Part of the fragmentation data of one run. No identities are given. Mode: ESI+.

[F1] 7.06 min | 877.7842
# m/z,INTENSITY
239.1820,28
405.4222,23
551.4766,26
595.4638,29
628.5500,33
629.0545,24
874.7412,28
875.7252,25
875.7695,21
877.7732,999

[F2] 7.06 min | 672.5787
# m/z,INTENSITY
283.3210,62
347.3287,93
606.5231,111
607.0275,108
629.0440,65
635.5380,95
637.0487,67
669.5639,60
669.6118,72
672.5800,999

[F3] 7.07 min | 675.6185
# m/z,INTENSITY
419.3177,22
606.5310,39
607.0320,46
607.5321,33
641.5876,24
672.5833,112
673.0776,51
673.5865,42
674.0927,17
675.6163,999

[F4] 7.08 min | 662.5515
# m/z,INTENSITY
606.5270,79
607.5389,98
628.5476,999
629.0508,726
629.5529,277
630.0543,139
630.5428,106
659.5632,77
660.5997,104
662.5540,72

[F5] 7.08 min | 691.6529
# m/z,INTENSITY
317.2431,44
335.2847,20
391.3419,19
507.4600,22
606.5269,19
607.0319,42
688.6279,21
689.5939,38
690.1064,21
691.6484,999

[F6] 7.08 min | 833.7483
# m/z,INTENSITY
159.1495,28
184.1180,37
365.2683,36
547.4753,41
551.4167,34
552.4333,34
623.4555,26
629.0474,26
831.7057,86
833.7444,999

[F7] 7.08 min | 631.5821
# m/z,INTENSITY
628.5494,426
629.0489,266
629.5542,229
630.0548,69
631.5806,999

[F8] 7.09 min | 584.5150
# m/z,INTENSITY
177.1469,488
421.3344,928
581.5005,999
582.4630,529

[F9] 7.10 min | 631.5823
# m/z,INTENSITY
375.2607,108
447.3760,72
487.4131,78
515.4568,71
607.0173,82
628.0186,76
628.5286,999
629.0287,688
629.5286,594
630.0333,202

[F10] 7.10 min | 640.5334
# m/z,INTENSITY
331.2839,90
584.4882,106
606.4389,88
606.5073,967
607.0119,999
607.5071,577
608.0007,149
637.5690,155
638.5719,80
640.5380,134

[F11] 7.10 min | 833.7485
# m/z,INTENSITY
184.1058,999
235.2024,379
449.2828,410
491.4309,527
584.4989,800
585.5157,379
830.7021,379
831.6506,441
831.7012,794
832.1931,453

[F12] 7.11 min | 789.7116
# m/z,INTENSITY
184.1040,828
279.2045,828
319.3147,512
347.2627,609
505.4143,503
507.3780,966
578.1503,528
584.4941,950
719.6431,561
787.6639,999

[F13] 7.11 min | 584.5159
# m/z,INTENSITY
261.1927,807
581.5156,999

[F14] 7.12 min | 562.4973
# m/z,INTENSITY
124.1069,195
207.1419,165
207.1758,179
267.2057,175
283.3194,540
284.3245,156
559.5301,885
560.2593,207
560.4742,199
560.5270,999

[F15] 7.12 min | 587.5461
# m/z,INTENSITY
331.2377,61
584.4998,999
585.0024,796
585.5031,379
586.0028,119

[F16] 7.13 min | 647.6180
# m/z,INTENSITY
227.1931,508
388.3334,533
442.3108,541
516.4158,516
559.1337,491
562.4723,533
584.4931,770
630.0040,491
644.5554,549
645.5586,999

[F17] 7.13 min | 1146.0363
# m/z,INTENSITY
233.1667,654
244.1861,654
431.3096,654
441.3079,843
486.3517,999
509.4372,766
618.5068,766
655.5645,711
674.5286,666
1143.9050,654

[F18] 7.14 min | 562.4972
# m/z,INTENSITY
559.5291,999
560.5336,670

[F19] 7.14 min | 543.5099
# m/z,INTENSITY
540.4634,549
540.9664,999
541.4677,404
541.9707,107

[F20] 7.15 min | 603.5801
# m/z,INTENSITY
199.1890,355
246.1946,999
274.1964,777
292.2115,376
305.2531,335
370.2738,505
430.3011,607
445.3864,345
542.4473,505
601.5291,432

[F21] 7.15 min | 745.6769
# m/z,INTENSITY
223.2629,445
243.1124,408
377.3172,459
418.3196,517
464.3470,459
505.4550,525
540.4789,627
667.2154,437
667.8833,423
743.6129,999

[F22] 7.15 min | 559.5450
# m/z,INTENSITY
128.0980,271
164.9352,271
249.9345,285
262.2094,477
301.2686,999
321.3100,399
353.6711,305
410.1299,295
544.5688,285
557.4932,330

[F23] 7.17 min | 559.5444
# m/z,INTENSITY
121.1232,160
179.1718,140
235.1778,172
301.2652,999
302.2634,194
313.3316,162
347.3128,167
475.3995,155
557.4443,227
557.4837,266

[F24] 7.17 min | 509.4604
# m/z,INTENSITY
177.1466,267
195.0978,297
197.1089,312
257.2912,954
314.3428,451
333.2415,421
397.3385,364
443.3671,285
499.4568,274
507.4444,999

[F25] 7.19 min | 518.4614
# m/z,INTENSITY
515.4841,999
516.4246,125
516.4864,561

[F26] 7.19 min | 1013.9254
# m/z,INTENSITY
147.1480,555
271.2789,696
405.2065,575
411.3139,999
459.3810,565
531.4300,666
992.9965,646
1010.8301,858
1011.8174,949
1011.8870,888

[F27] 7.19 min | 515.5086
# m/z,INTENSITY
157.1229,419
195.1322,512
213.1537,598
248.1667,463
257.3024,907
319.2769,438
344.2408,456
456.3792,463
513.4376,999
513.4655,494

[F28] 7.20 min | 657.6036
# m/z,INTENSITY
213.1508,465
305.2334,449
331.2527,439
518.4385,861
518.9366,687
519.4479,724
545.4519,375
575.4241,444
654.5524,433
655.5629,999

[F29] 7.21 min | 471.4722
# m/z,INTENSITY
136.0457,280
145.1247,238
155.1031,266
161.1645,243
221.1968,243
251.0950,999
307.1683,341
342.3053,238
436.4715,299
438.7262,252

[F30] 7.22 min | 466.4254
# m/z,INTENSITY
64.9215,587
137.1287,639
177.1497,577
225.1210,659
304.2152,577
401.3757,731
407.4523,721
451.4107,639
463.3880,999
463.4592,886

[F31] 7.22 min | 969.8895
# m/z,INTENSITY
210.1583,628
331.2429,651
421.3826,954
487.4164,640
535.4699,786
739.9739,685
807.3739,786
966.8020,875
966.8611,999
967.8232,786

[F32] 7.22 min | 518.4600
# m/z,INTENSITY
209.1208,468
209.1620,107
265.1471,105
278.2632,98
283.3283,100
313.3357,158
378.8814,96
515.4910,999
516.4465,198
516.4872,606

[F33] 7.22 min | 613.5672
# m/z,INTENSITY
51.0807,309
147.1102,257
152.0252,253
267.2062,292
317.2384,999
317.2915,262
319.2368,313
441.4169,270
583.5041,403
611.5199,557

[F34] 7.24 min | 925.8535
# m/z,INTENSITY
321.9965,123
523.4661,435
524.4624,298
529.3781,128
678.1067,188
790.1494,131
922.1868,999
923.1983,272
923.8296,117
924.1826,244

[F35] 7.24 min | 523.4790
# m/z,INTENSITY
209.1175,139
211.1343,999
212.1370,104
267.1702,165
313.3317,612
314.3342,127
335.3109,120
463.4047,105
520.3597,204
521.4456,619

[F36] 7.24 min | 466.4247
# m/z,INTENSITY
189.1981,574
227.2306,593
238.1103,593
265.2053,584
328.2878,673
377.3218,613
384.3896,861
407.4005,722
463.4281,693
464.4182,999

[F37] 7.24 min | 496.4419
# m/z,INTENSITY
134.1124,288
149.1663,487
165.1332,313
171.1299,393
227.1745,343
313.3354,557
356.2047,318
380.3324,383
493.4272,999
494.4498,631

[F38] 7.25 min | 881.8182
# m/z,INTENSITY
383.3814,999
485.3382,487
879.7486,577

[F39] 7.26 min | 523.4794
# m/z,INTENSITY
209.1135,412
211.1319,418
213.1330,148
267.1688,272
313.3298,420
314.3257,199
335.3104,315
463.4088,130
520.3629,132
521.4373,999

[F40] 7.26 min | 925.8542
# m/z,INTENSITY
523.4561,236
524.4576,193
525.4528,109
676.0865,103
678.1017,128
790.1269,108
922.1687,999
923.1788,322
923.7913,178
923.8461,104

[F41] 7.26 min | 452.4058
# m/z,INTENSITY
63.9604,296
101.0760,335
187.1804,571
201.2069,466
245.2009,302
290.2350,329
337.2022,324
449.4027,999
449.8903,373
450.4044,686

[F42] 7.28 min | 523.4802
# m/z,INTENSITY
209.1088,235
211.1248,404
212.1299,88
258.2936,82
267.1607,155
268.1575,64
313.3215,306
314.3261,90
335.3211,65
521.4208,999

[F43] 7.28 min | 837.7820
# m/z,INTENSITY
833.6322,854
835.6653,999

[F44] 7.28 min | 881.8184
# m/z,INTENSITY
359.2759,500
383.3757,999
435.3930,564
485.3246,956
545.4182,549
878.6732,464
878.7198,778
879.6391,685
879.6943,785
879.7593,635

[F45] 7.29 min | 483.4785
# m/z,INTENSITY
97.1141,271
122.9758,258
125.1135,431
142.9588,928
171.1264,999
227.1636,351
228.1581,298
245.1809,262
395.3428,267
481.4364,991

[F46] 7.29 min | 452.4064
# m/z,INTENSITY
109.1282,899
121.1216,999
133.1256,949
156.0967,766
201.1869,782
267.1817,949
269.1356,849
384.2871,816
413.3719,782
450.3962,899

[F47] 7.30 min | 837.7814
# m/z,INTENSITY
121.0754,628
158.9848,556
485.3126,799
499.4194,528
513.3998,542
523.4257,699
627.4846,549
682.4453,506
834.6633,692
835.6732,999

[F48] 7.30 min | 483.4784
# m/z,INTENSITY
125.1120,577
142.9556,700
153.1066,235
171.1215,625
171.1504,295
172.1273,358
227.1544,418
317.2748,295
399.4178,235
481.4194,999

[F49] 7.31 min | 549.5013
# m/z,INTENSITY
91.0772,352
169.1221,339
211.1228,975
267.1553,327
322.2210,321
339.3321,968
340.3332,419
340.4023,444
546.4326,333
547.4380,999

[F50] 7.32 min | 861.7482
# m/z,INTENSITY
589.4086,41
793.6625,999
794.6693,510
794.7693,54
795.6672,170
859.6785,46

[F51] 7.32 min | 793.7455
# m/z,INTENSITY
790.1175,605
790.6133,651
791.6584,999

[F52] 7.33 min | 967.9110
# m/z,INTENSITY
137.1175,159
153.0838,149
158.9829,156
163.1368,191
314.1956,161
494.4188,194
495.4355,999
496.4369,254
521.4551,174
738.6232,156

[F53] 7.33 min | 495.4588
# m/z,INTENSITY
183.1321,220
217.1706,226
239.1562,208
381.3261,999
382.3325,261
423.3412,286
439.3779,322
440.3867,183
476.3934,187
493.3982,283

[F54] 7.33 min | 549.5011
# m/z,INTENSITY
98.1170,236
211.1222,787
267.1544,457
290.1521,232
295.2415,232
339.3365,391
471.4251,269
485.3155,269
517.9253,290
547.4330,999

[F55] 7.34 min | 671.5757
# m/z,INTENSITY
131.1028,215
233.0974,207
277.1848,202
315.2636,247
401.2873,297
634.5219,234
668.5634,428
668.6035,260
669.5400,999
670.0388,454

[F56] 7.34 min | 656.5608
# m/z,INTENSITY
141.1128,123
211.1253,120
620.4811,156
641.5011,194
653.4368,128
653.5150,999
653.7926,155
654.1564,193
654.5186,539
654.6830,121

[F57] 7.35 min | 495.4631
# m/z,INTENSITY
141.1084,5
379.3525,6
380.3483,5
381.3614,20
382.3645,6
423.3796,9
439.4215,16
492.4769,6
493.4799,13
495.4573,999

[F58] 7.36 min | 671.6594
# m/z,INTENSITY
373.3311,7
401.3230,12
419.3331,6
612.5372,7
635.0884,8
635.5582,8
668.6019,10
669.6091,13
670.1065,18
671.6625,999

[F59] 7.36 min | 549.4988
# m/z,INTENSITY
125.0546,54
255.0197,56
267.1892,81
271.7778,57
339.3662,89
472.4774,69
507.4706,59
547.5001,158
547.5682,74
549.4987,999

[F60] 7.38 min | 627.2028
# m/z,INTENSITY
317.2730,554
421.4717,554
422.4810,955
427.4910,612
439.4751,999
602.8774,744
623.6181,685
624.5734,700
624.9219,583
625.6242,940

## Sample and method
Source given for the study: LapTop
Instrument: maXis
Study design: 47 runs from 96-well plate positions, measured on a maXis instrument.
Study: LapTop v2
